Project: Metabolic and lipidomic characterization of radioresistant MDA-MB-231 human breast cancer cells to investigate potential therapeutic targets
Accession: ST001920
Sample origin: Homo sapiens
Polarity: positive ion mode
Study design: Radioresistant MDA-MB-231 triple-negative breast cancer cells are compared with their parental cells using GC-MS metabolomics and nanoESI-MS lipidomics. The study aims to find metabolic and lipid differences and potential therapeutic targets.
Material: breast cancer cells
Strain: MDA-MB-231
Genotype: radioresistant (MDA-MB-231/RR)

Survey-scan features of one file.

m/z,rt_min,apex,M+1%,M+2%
626.8,1.55,2.6e4,-,-
631.2,1.55,2.1e4,-,-
617.0,1.55,2.0e4,-,-
639.0,1.55,1.9e4,-,-
834.8,1.55,2.8e4,66,-
810.3,1.55,2.6e4,-,-
685.0,1.55,2.4e4,-,-
633.1,1.55,2.2e4,-,-
1008.6,1.55,2.1e4,-,-
809.3,1.55,2.0e4,-,-
897.1,1.55,2.0e4,-,-
586.1,1.55,3.1e4,-,-
592.0,1.55,2.6e4,-,-
814.2,1.55,2.5e4,-,-
823.4,1.55,2.3e4,-,-
706.4,1.55,2.3e4,-,-
606.6,1.55,2.3e4,-,-
794.5,1.55,2.2e4,-,-
611.5,1.55,3.3e4,-,-
641.7,1.55,2.7e4,-,-
827.4,1.55,2.3e4,-,-
640.8,1.55,2.3e4,-,-
986.3,1.56,2.5e4,-,-
692.9,1.56,2.4e4,-,-
793.5,1.56,2.0e4,-,-
608.5,1.56,3.7e4,-,-
721.3,1.56,2.7e4,-,-
944.2,1.56,2.2e4,-,-
759.8,1.56,3.7e4,-,-
834.0,1.56,3.0e4,-,-
894.7,1.56,3.0e4,-,-
831.9,1.56,2.9e4,-,-
823.1,1.56,2.7e4,-,-
768.6,1.56,2.5e4,-,-
775.7,1.56,2.1e4,-,-
703.4,1.56,3.5e4,-,-
985.3,1.56,3.1e4,-,-
797.8,1.56,2.8e4,-,-
1035.0,1.56,2.3e4,-,-
812.4,1.56,2.2e4,-,-
826.2,1.56,2.2e4,-,-
1034.4,1.56,1.9e4,-,-
835.2,1.56,2.8e4,-,-
808.7,1.56,2.5e4,-,-
782.7,1.56,2.5e4,-,-
763.3,1.56,2.3e4,-,-
1168.5,1.56,2.1e4,-,-
504.6,1.56,2.0e4,-,-
1015.2,1.56,2.0e4,-,-
641.3,1.57,3.2e4,-,-
687.7,1.57,2.7e4,-,-
791.0,1.57,2.5e4,76,-
772.4,1.57,2.0e4,-,-
686.9,1.57,3.0e4,-,-
614.9,1.57,2.7e4,-,-
778.0,1.57,2.0e4,-,-
614.0,1.57,2.0e4,-,-
910.4,1.57,2.0e4,-,-
798.6,1.57,3.2e4,-,-
1041.2,1.57,2.3e4,60,-
830.8,1.57,2.2e4,-,-
577.7,1.57,2.2e4,-,-
780.4,1.57,2.1e4,-,-
835.4,1.57,2.0e4,-,-
768.4,1.57,3.2e4,-,-
773.1,1.57,2.5e4,-,-
565.2,1.57,2.0e4,-,-
837.9,1.57,2.0e4,-,-
747.5,1.57,1.9e4,-,-
1014.4,1.57,4.0e4,39,-
816.0,1.57,3.7e4,-,-
816.5,1.57,3.4e4,-,-
799.5,1.57,3.3e4,-,-
764.3,1.57,2.8e4,-,-
776.3,1.57,2.5e4,-,-
1043.4,1.57,2.5e4,-,-
783.7,1.57,2.3e4,-,-
536.2,1.57,2.2e4,-,-
671.0,1.57,2.2e4,-,-
719.6,1.57,2.1e4,-,-
984.7,1.57,2.1e4,-,-
676.1,1.57,2.1e4,-,-
987.1,1.57,2.0e4,-,-
778.4,1.57,2.0e4,-,-
625.5,1.58,3.1e4,-,-
782.5,1.58,2.6e4,-,-
843.1,1.58,2.6e4,-,-
596.4,1.58,2.4e4,-,-
613.0,1.58,3.1e4,-,-
759.6,1.58,2.8e4,-,-
896.5,1.58,2.5e4,-,-
769.5,1.58,2.3e4,-,-
744.3,1.58,2.2e4,-,-
676.4,1.58,2.0e4,-,-
600.6,1.58,1.9e4,-,-
824.5,1.58,3.3e4,-,-
759.9,1.58,3.3e4,-,-
790.1,1.58,3.0e4,-,-
746.2,1.58,2.8e4,-,-
782.8,1.58,2.4e4,-,-
774.3,1.58,2.4e4,-,-
1014.7,1.58,2.3e4,-,-
773.6,1.58,2.3e4,-,-
639.7,1.58,2.0e4,-,-
774.9,1.58,3.0e4,-,-
721.4,1.58,2.7e4,-,-
808.4,1.58,2.4e4,-,-
614.2,1.58,2.2e4,-,-
718.7,1.58,2.2e4,-,-
687.9,1.58,2.0e4,-,-
1035.2,1.58,2.7e4,-,-
684.2,1.58,2.7e4,-,-
777.1,1.58,2.2e4,-,-
795.5,1.58,2.0e4,-,-
627.8,1.58,2.0e4,-,-
609.1,1.59,3.7e4,-,-
706.9,1.59,2.5e4,-,-
825.2,1.59,2.4e4,-,-
626.7,1.59,2.4e4,-,-
508.6,1.59,2.3e4,-,-
827.1,1.59,2.1e4,-,-
747.2,1.59,2.1e4,-,-
807.0,1.59,2.0e4,-,-
732.7,1.59,3.9e4,72,-
624.9,1.59,3.0e4,-,-
706.5,1.59,2.9e4,-,-
579.8,1.59,2.4e4,-,-
718.4,1.59,2.4e4,-,-
622.9,1.59,3.1e4,-,-
606.9,1.59,2.9e4,-,-
1037.2,1.59,2.4e4,-,-
894.9,1.59,2.0e4,-,-
985.3,1.59,3.7e4,73,-
785.1,1.59,3.2e4,-,-
684.2,1.59,3.2e4,-,-
768.5,1.59,3.1e4,-,-
685.2,1.59,2.5e4,-,-
1168.3,1.59,2.1e4,-,-
746.9,1.59,1.9e4,-,-
563.5,1.59,2.9e4,-,-
746.4,1.59,2.9e4,-,-
624.2,1.59,2.9e4,-,-
762.9,1.59,2.5e4,-,-
833.6,1.59,2.5e4,-,-
831.6,1.59,2.1e4,-,-
616.9,1.59,2.0e4,-,-
631.7,1.59,2.0e4,-,-
692.7,1.59,1.9e4,-,-
833.0,1.60,3.5e4,-,-
746.6,1.60,3.3e4,-,-
820.9,1.60,3.1e4,-,-
772.9,1.60,2.6e4,-,-
774.0,1.60,2.1e4,-,-
1041.9,1.60,2.0e4,-,-
562.7,1.60,1.9e4,-,-
639.4,1.60,1.9e4,-,-
758.4,1.60,4.0e4,-,-
805.0,1.60,3.9e4,-,-
612.2,1.60,2.9e4,-,-
832.4,1.60,2.5e4,-,-
1037.0,1.60,2.5e4,92,-
686.5,1.60,2.4e4,-,-
643.0,1.60,2.2e4,-,-
504.6,1.60,2.1e4,-,-
1008.1,1.60,2.0e4,-,-
598.7,1.60,1.9e4,-,-
1026.2,1.60,1.9e4,-,-
808.5,1.60,3.6e4,-,-
1015.5,1.60,3.1e4,-,-
791.6,1.60,2.1e4,-,-
1040.1,1.60,2.0e4,-,-
734.2,1.60,2.0e4,-,-
509.4,1.60,2.2e4,-,-
811.5,1.60,2.2e4,-,-
795.2,1.60,2.1e4,-,-
685.1,1.60,2.7e4,-,-
531.9,1.60,2.6e4,-,-
1040.5,1.60,2.2e4,-,-
757.7,1.60,2.1e4,-,-
1144.0,1.60,2.0e4,-,-
815.0,1.61,4.0e4,-,-
895.4,1.61,3.6e4,90,-
734.5,1.61,3.5e4,-,-
578.9,1.61,3.4e4,-,-
591.9,1.61,2.8e4,-,-
772.6,1.61,2.4e4,-,-
612.9,1.61,2.3e4,-,-
631.0,1.61,2.0e4,-,-
677.1,1.61,2.0e4,-,-
795.7,1.61,2.6e4,-,-
843.2,1.61,2.6e4,-,-
1043.8,1.61,2.5e4,-,-
623.1,1.61,2.5e4,-,-
834.7,1.61,2.5e4,-,-
811.4,1.61,2.3e4,-,-
522.7,1.61,2.2e4,-,-
791.3,1.61,1.9e4,-,-
832.8,1.61,3.4e4,81,-
822.8,1.61,2.8e4,73,-
508.7,1.61,2.6e4,-,-
825.0,1.61,2.3e4,-,-
813.0,1.61,2.3e4,-,-
1199.8,1.61,2.2e4,-,-
772.3,1.61,2.0e4,-,-
821.5,1.61,2.0e4,-,-
671.5,1.61,2.0e4,-,-
818.0,1.61,3.9e4,-,-
615.0,1.61,3.7e4,61,-
796.9,1.61,2.9e4,-,-
825.0,1.61,2.6e4,-,-
813.7,1.61,2.4e4,-,-
809.8,1.61,2.0e4,-,-
814.0,1.61,1.9e4,-,-
581.5,1.61,1.9e4,-,-
610.7,1.61,3.9e4,-,-
626.8,1.61,3.4e4,-,-
815.2,1.61,3.4e4,-,-
1035.2,1.61,3.0e4,-,-
580.4,1.61,2.4e4,-,-
627.0,1.62,3.4e4,-,-
747.6,1.62,2.7e4,-,-
783.4,1.62,2.3e4,-,-
622.5,1.62,2.0e4,-,-
985.6,1.62,3.1e4,-,-
1009.8,1.62,3.0e4,-,-
896.3,1.62,2.9e4,82,-
721.3,1.62,2.8e4,-,-
687.3,1.62,2.5e4,-,-
582.7,1.62,2.1e4,-,-
484.8,1.62,2.1e4,-,-
1019.4,1.62,1.9e4,70,-
798.2,1.62,3.3e4,-,-
984.9,1.62,2.8e4,-,-
688.6,1.62,2.0e4,-,-
816.4,1.62,3.7e4,-,-
596.1,1.62,3.0e4,-,-
1035.7,1.62,2.9e4,-,-
684.2,1.62,2.7e4,-,-
775.7,1.62,2.4e4,-,-
687.3,1.62,2.1e4,-,-
537.1,1.62,2.1e4,-,-
705.4,1.62,2.1e4,-,-
840.9,1.62,2.1e4,-,-
822.0,1.62,2.0e4,-,-
663.4,1.62,2.0e4,-,-
822.8,1.63,3.6e4,-,-
828.9,1.63,3.3e4,-,-
796.3,1.63,2.9e4,-,-
1034.4,1.63,2.5e4,-,-
644.2,1.63,2.1e4,-,-
662.6,1.63,1.9e4,-,-
759.6,1.63,3.6e4,-,-
813.5,1.63,2.9e4,-,-
799.1,1.63,2.7e4,-,-
1032.8,1.63,2.6e4,-,-
796.6,1.63,2.5e4,-,-
799.9,1.63,3.3e4,-,-
986.2,1.63,2.5e4,56,-
837.1,1.63,2.2e4,-,-
564.8,1.63,2.0e4,-,-
836.7,1.63,2.0e4,-,-
642.0,1.63,1.9e4,-,-
707.5,1.63,1.9e4,-,-
746.5,1.63,3.2e4,-,-
508.6,1.63,2.9e4,-,-
828.2,1.63,2.3e4,-,-
823.3,1.63,2.2e4,-,-
531.8,1.63,2.6e4,-,-
825.7,1.63,2.5e4,-,-
626.1,1.63,2.1e4,-,-
480.8,1.63,2.0e4,-,-
817.3,1.64,3.9e4,-,-
776.1,1.64,2.4e4,-,-
832.2,1.64,2.2e4,-,-
828.4,1.64,2.0e4,-,-
1044.0,1.64,2.0e4,-,-
1036.1,1.64,3.1e4,-,-
782.5,1.64,3.0e4,-,-
533.1,1.64,2.4e4,-,-
504.6,1.64,2.3e4,-,-
626.4,1.64,2.2e4,-,-
1008.5,1.64,2.2e4,-,-
784.7,1.64,3.9e4,-,-
758.5,1.64,3.8e4,-,-
798.3,1.64,2.8e4,-,-
1033.9,1.64,2.7e4,-,-
579.6,1.64,2.7e4,-,-
1056.2,1.64,2.1e4,-,-
769.5,1.64,2.0e4,-,-
595.8,1.64,3.2e4,-,-
623.6,1.64,3.0e4,-,-
1036.5,1.64,2.9e4,-,-
806.8,1.64,2.4e4,-,-
1055.9,1.64,2.3e4,-,-
522.4,1.64,2.2e4,-,-
780.0,1.64,2.0e4,-,-
687.4,1.64,2.0e4,-,-
578.2,1.65,3.7e4,-,-
1036.2,1.65,3.0e4,-,-
842.9,1.65,2.0e4,-,-
817.3,1.65,3.8e4,-,-
808.6,1.65,2.7e4,-,-
806.6,1.65,2.1e4,-,-
532.6,1.65,2.0e4,-,-
842.5,1.65,2.0e4,-,-
1032.5,1.65,2.0e4,76,-
720.1,1.65,3.3e4,-,-
625.9,1.65,2.6e4,-,-
835.1,1.65,2.2e4,78,-
752.5,1.65,2.0e4,-,-
774.8,1.65,3.6e4,-,-
586.1,1.65,3.3e4,-,-
746.8,1.65,2.6e4,-,-
776.7,1.65,2.3e4,-,-
1037.1,1.65,2.3e4,-,-
1057.6,1.65,2.2e4,-,-
580.8,1.65,2.1e4,-,-
748.4,1.65,2.1e4,-,-
638.6,1.65,2.0e4,-,-
895.7,1.65,3.8e4,68,-
733.5,1.65,3.4e4,-,-
824.0,1.65,2.2e4,-,-
827.9,1.65,2.1e4,-,-
1032.2,1.65,1.9e4,-,-
895.7,1.66,3.9e4,66,-
734.5,1.66,3.1e4,-,-
703.6,1.66,3.0e4,-,-
704.6,1.66,2.8e4,-,-
812.3,1.66,2.3e4,-,-
591.4,1.66,2.2e4,-,-
1071.6,1.66,2.0e4,-,-
1008.8,1.66,2.9e4,-,-
785.7,1.66,3.5e4,-,-
758.9,1.66,3.4e4,-,-
612.9,1.66,2.9e4,-,-
834.1,1.66,2.6e4,-,-
733.8,1.66,2.3e4,-,-
596.6,1.66,2.1e4,-,-
676.2,1.66,1.9e4,-,-
579.2,1.66,3.4e4,-,-
780.2,1.66,2.5e4,-,-
1168.2,1.66,2.4e4,-,-
718.6,1.66,2.4e4,-,-
616.9,1.66,2.3e4,-,-
630.8,1.66,2.1e4,-,-
1007.3,1.66,2.0e4,-,-
1044.9,1.66,1.9e4,61,-
805.3,1.66,3.7e4,-,-
814.8,1.66,2.7e4,-,-
1026.3,1.66,2.3e4,-,-
825.1,1.66,2.1e4,-,-
522.5,1.67,2.4e4,-,-
564.4,1.67,2.4e4,-,-
641.9,1.67,2.1e4,-,-
616.1,1.67,2.3e4,-,-
1015.4,1.67,2.1e4,-,-
794.3,1.67,2.1e4,-,-
686.6,1.67,2.0e4,-,-
836.2,1.67,2.4e4,70,-
625.6,1.67,2.3e4,-,-
825.9,1.67,2.3e4,-,-
686.9,1.67,2.3e4,-,-
986.0,1.67,2.3e4,-,-
623.0,1.67,2.2e4,-,-
607.1,1.67,2.1e4,-,-
484.8,1.67,1.9e4,-,-
797.4,1.67,2.5e4,-,-
615.3,1.67,2.4e4,-,-
1037.1,1.67,2.4e4,-,-
586.4,1.67,2.3e4,-,-
1041.4,1.67,2.0e4,98,-
607.8,1.67,4.0e4,-,-
627.2,1.67,3.3e4,-,-
596.4,1.67,2.3e4,-,-
826.1,1.67,2.2e4,-,-
622.1,1.67,2.0e4,-,-
778.2,1.67,1.9e4,-,-
789.6,1.68,4.1e4,-,-
768.3,1.68,3.2e4,-,-
625.2,1.68,3.1e4,-,-
813.4,1.68,2.3e4,-,-
687.0,1.68,2.1e4,-,-
578.9,1.68,4.1e4,-,-
532.1,1.68,3.2e4,-,-
1036.6,1.68,3.0e4,61,-
831.8,1.68,2.6e4,-,-
806.1,1.68,2.2e4,-,-
1040.4,1.68,1.9e4,-,-
1055.8,1.68,1.9e4,-,-
758.6,1.68,3.8e4,-,-
1069.4,1.68,2.1e4,-,-
818.3,1.68,3.2e4,-,-
746.5,1.68,3.2e4,-,-
631.0,1.68,2.4e4,-,-
768.7,1.68,2.0e4,-,-
789.6,1.68,3.7e4,-,-
576.3,1.69,3.1e4,-,-
590.9,1.69,2.9e4,-,-
614.7,1.69,2.2e4,-,-
639.8,1.69,2.0e4,-,-
